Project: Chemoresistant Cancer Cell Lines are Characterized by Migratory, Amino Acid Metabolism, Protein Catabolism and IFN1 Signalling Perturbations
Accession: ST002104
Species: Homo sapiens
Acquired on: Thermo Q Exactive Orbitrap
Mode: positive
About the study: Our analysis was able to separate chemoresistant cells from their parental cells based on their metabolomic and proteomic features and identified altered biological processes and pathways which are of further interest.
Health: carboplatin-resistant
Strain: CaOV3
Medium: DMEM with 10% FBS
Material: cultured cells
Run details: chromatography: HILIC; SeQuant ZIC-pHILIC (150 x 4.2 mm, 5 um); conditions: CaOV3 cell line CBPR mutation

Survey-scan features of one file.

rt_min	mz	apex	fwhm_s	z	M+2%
15.12	192.024	2.7e7	11	1	-
15.12	214.006	2.0e7	12	1	-
15.12	271.965	1.7e7	12	1	34
15.12	253.999	7.2e6	10	-	-
15.13	148.061	5.0e7	11	1	-
15.13	249.983	7.6e6	11	-	-
15.15	90.055	1.0e7	16	-	-
15.27	286.860	7.8e6	43	-	-
15.29	186.912	1.8e7	57	-	-
15.29	120.941	1.7e7	47	-	-
15.29	246.868	1.1e7	42	-	-
15.29	130.159	1.0e7	9	1	-
15.29	328.853	8.3e6	42	-	-
15.30	244.871	1.7e7	43	-	-
15.30	284.863	1.2e7	45	-	-
15.30	118.123	6.7e6	5	-	-
15.30	188.909	6.5e6	57	-	-
15.33	265.112	2.1e8	5	1	4
15.33	122.071	9.0e7	4	1	-
15.33	144.048	2.9e7	4	1	4
15.33	140.082	2.2e7	5	1	-
15.33	139.098	1.9e7	5	-	-
15.33	302.829	1.4e7	36	-	-
15.33	285.241	1.2e7	5	2	-
15.33	163.098	1.1e7	5	-	-
15.35	178.899	2.2e7	54	-	-
15.35	238.855	1.4e7	51	-	-
15.35	180.896	1.3e7	56	-	-
15.35	304.826	1.2e7	37	-	-
15.35	152.071	8.2e6	5	-	-
15.35	122.938	5.6e6	45	-	-
15.36	104.107	4.9e8	4	1	-
15.36	236.858	1.6e7	52	-	-
15.36	296.813	9.9e6	30	-	-
15.36	294.816	7.3e6	30	-	-
15.41	488.655	9.2e6	16	-	-
15.42	318.773	6.4e6	16	-	-
15.44	254.824	2.0e7	16	-	-
15.44	490.652	1.1e7	16	-	-
15.44	370.741	9.5e6	16	-	-
15.45	196.865	3.4e7	16	-	-
15.45	138.906	3.3e7	18	-	-
15.45	314.779	3.1e7	16	-	-
15.45	372.738	1.7e7	16	-	-
15.47	198.862	3.3e7	16	-	-
15.47	256.821	2.7e7	16	-	-
15.47	312.782	2.0e7	16	-	-
15.47	432.694	1.5e7	16	-	-
15.47	374.735	1.5e7	15	-	-
15.47	200.859	1.1e7	16	-	-
15.47	492.650	6.4e6	16	-	-
15.48	140.904	2.4e7	17	-	-
15.48	316.776	2.1e7	16	-	-
15.48	430.696	1.5e7	16	-	-
15.48	258.818	1.3e7	16	-	-
15.48	434.691	8.8e6	15	-	-
15.48	137.080	6.7e6	14	-	-
15.50	428.699	7.5e6	15	-	-
15.50	376.732	6.4e6	16	-	-
15.50	548.611	5.8e6	16	-	-
15.50	94.065	5.8e6	12	1	-
15.51	137.071	9.1e8	16	1	-
15.51	138.068	7.2e6	16	1	-
15.56	137.082	7.8e6	16	1	22
15.62	184.073	1.0e7	7	1	-
15.63	244.871	1.2e7	9	-	-
15.63	249.157	6.2e6	37	1	-
15.65	475.326	1.9e7	59	1	5
15.65	186.912	1.5e7	11	-	-
15.65	284.863	1.1e7	6	-	-
15.65	246.868	8.3e6	9	-	-
15.65	328.853	6.7e6	7	-	-
15.65	286.860	6.1e6	7	-	-
15.65	362.241	5.7e6	51	-	-
15.67	148.004	9.5e6	11	-	-
15.67	350.835	7.0e6	7	-	-
15.68	292.876	2.0e7	7	1	34
15.68	226.905	1.9e7	7	-	-
15.68	169.986	1.2e7	12	-	-
15.68	270.894	1.0e7	7	-	-
15.68	354.877	8.7e6	7	-	-
15.68	228.902	6.6e6	8	-	-
15.70	500.860	8.5e6	6	1	36
15.70	126.022	8.5e6	12	-	-
15.70	332.869	7.6e6	6	1	27
15.70	398.840	5.8e6	6	1	33
15.71	209.979	5.7e6	9	-	-
15.76	331.932	1.1e7	9	1	-
15.76	539.916	6.5e6	10	1	-
15.76	265.960	6.0e6	9	-	-
15.77	159.996	8.7e6	11	-	-
15.79	106.972	1.0e7	47	-	-
15.80	118.061	3.4e7	12	1	-
15.82	701.493	6.2e6	64	-	-
15.83	106.050	6.2e6	11	-	-
15.86	168.946	9.0e7	40	1	-
15.86	252.928	1.5e7	37	-	-
15.86	212.936	1.4e7	38	-	-
15.88	128.954	3.4e8	45	1	-
15.89	274.935	1.1e7	41	-	-
